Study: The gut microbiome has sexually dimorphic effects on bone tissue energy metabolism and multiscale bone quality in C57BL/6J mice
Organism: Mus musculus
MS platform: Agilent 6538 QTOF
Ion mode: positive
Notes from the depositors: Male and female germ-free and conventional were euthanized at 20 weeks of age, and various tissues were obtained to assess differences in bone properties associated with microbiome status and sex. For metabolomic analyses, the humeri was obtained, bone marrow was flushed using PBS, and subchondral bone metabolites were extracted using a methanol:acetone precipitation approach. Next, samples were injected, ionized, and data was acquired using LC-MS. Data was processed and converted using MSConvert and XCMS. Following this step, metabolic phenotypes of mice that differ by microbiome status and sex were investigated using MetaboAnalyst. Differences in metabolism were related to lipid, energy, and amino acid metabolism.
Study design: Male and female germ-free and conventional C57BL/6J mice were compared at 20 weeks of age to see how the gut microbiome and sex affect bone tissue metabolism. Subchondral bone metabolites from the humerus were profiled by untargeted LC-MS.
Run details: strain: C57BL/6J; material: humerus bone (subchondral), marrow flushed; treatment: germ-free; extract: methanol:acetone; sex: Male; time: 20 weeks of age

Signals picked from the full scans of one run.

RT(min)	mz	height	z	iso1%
22.19	124.400	3.9e3	-	-
22.19	124.435	3.5e3	-	-
22.19	124.567	2.3e3	-	-
22.19	124.652	1.9e3	-	-
22.21	124.412	4.2e3	-	-
22.21	161.106	3.0e3	-	-
22.21	124.633	1.7e3	-	-
22.21	124.695	1.4e3	-	-
22.23	180.147	2.4e3	-	-
22.23	389.243	1.3e3	-	-
22.26	215.083	2.9e3	-	-
22.26	213.139	1.9e3	-	-
22.28	124.353	4.1e3	-	-
22.28	226.158	3.7e3	-	-
22.28	133.072	2.2e3	-	-
22.28	233.906	2.2e3	-	-
22.30	148.089	2.2e3	-	-
22.32	167.134	2.7e3	-	-
22.35	175.952	2.7e3	-	-
22.35	262.129	2.4e3	-	-
22.35	369.880	1.8e3	-	-
22.35	573.840	1.8e3	-	-
22.37	331.204	3.1e3	-	-
22.39	550.620	5.8e3	-	-
22.39	254.244	2.2e3	-	-
22.39	338.337	2.2e3	-	-
22.39	206.890	2.0e3	-	-
22.39	296.289	1.5e3	-	-
22.42	259.108	2.6e3	-	-
22.42	217.077	2.2e3	-	-
22.44	389.243	1.9e3	-	-
22.44	252.871	1.9e3	-	-
22.46	522.586	2.3e3	-	-
22.46	777.799	2.2e3	-	-
22.46	282.271	1.7e3	-	-
22.48	162.996	3.8e3	-	-
22.48	522.594	2.4e3	-	-
22.48	625.863	2.3e3	-	-
22.51	437.867	3.0e3	-	-
22.51	505.852	2.7e3	-	-
